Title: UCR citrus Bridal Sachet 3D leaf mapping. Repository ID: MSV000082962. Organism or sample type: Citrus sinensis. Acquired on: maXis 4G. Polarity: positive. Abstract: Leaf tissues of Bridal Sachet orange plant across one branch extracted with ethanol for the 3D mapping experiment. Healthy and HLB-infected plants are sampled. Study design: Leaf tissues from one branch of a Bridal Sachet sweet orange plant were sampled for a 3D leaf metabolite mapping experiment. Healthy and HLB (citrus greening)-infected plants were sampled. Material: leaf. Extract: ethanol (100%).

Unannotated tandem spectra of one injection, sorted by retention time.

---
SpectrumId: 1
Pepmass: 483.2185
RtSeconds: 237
mzs: [81.031, 161.133, 215.174, 250.975, 272.058, 311.166, 376.068, 386.239, 391.673, 483.219]
intensities: [9, 12, 9, 9, 8, 11, 9, 8, 11, 100]

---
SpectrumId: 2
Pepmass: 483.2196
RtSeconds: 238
mzs: [151.081, 177.040, 229.166, 260.070, 274.159, 401.092, 425.088, 436.004, 474.528, 483.216]
intensities: [9, 9, 9, 9, 9, 10, 11, 12, 12, 100]

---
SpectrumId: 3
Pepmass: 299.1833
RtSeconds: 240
mzs: [115.109, 161.129, 177.006, 191.102, 191.175, 239.248, 245.098, 283.091, 283.187, 299.179]
intensities: [8, 6, 13, 11, 9, 11, 9, 6, 15, 100]

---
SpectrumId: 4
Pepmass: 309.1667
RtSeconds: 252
mzs: [105.069, 131.000, 174.967, 183.072, 233.159, 261.228, 262.995, 264.943, 289.148, 309.167]
intensities: [13, 10, 10, 11, 9, 9, 8, 12, 8, 100]

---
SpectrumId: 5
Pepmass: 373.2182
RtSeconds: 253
mzs: [158.993, 208.085, 244.100, 244.993, 290.134, 309.853, 318.112, 325.123, 333.116, 373.219]
intensities: [3, 4, 5, 3, 3, 4, 6, 8, 5, 100]

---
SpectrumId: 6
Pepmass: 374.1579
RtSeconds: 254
mzs: [158.990, 218.079, 237.089, 243.098, 275.038, 285.097, 293.115, 320.113, 325.115, 328.195]
intensities: [36, 33, 95, 43, 33, 34, 37, 32, 100, 36]

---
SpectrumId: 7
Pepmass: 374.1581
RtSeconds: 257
mzs: [158.995, 177.008, 224.082, 244.099, 252.092, 253.076, 293.132, 325.121, 333.124, 374.157]
intensities: [13, 12, 10, 26, 13, 10, 24, 100, 10, 36]

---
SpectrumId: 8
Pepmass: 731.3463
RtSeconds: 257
mzs: [130.077, 135.120, 189.168, 207.062, 252.080, 269.181, 569.295, 633.268, 729.334, 731.347]
intensities: [4, 5, 6, 4, 5, 6, 8, 5, 4, 100]

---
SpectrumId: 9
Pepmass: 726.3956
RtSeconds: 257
mzs: [213.170, 221.079, 253.134, 269.173, 270.176, 273.153, 275.197, 349.244, 367.250, 371.003]
intensities: [19, 21, 21, 100, 24, 18, 32, 31, 20, 25]

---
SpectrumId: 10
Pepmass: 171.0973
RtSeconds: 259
mzs: [83.049, 95.085, 100.045, 133.012, 135.115, 153.092, 153.132, 159.066, 171.095]
intensities: [79, 55, 62, 98, 100, 28, 81, 62, 66]

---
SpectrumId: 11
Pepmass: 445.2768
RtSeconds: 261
mzs: [145.062, 181.096, 195.103, 233.183, 384.079, 397.051, 425.311, 443.208, 443.258, 445.276]
intensities: [2, 2, 2, 3, 3, 2, 3, 4, 9, 100]

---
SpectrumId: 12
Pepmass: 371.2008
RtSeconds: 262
mzs: [132.992, 235.097, 238.131, 244.092, 305.163, 311.058, 324.215, 325.115, 341.092, 371.204]
intensities: [10, 8, 7, 7, 8, 9, 7, 7, 9, 100]
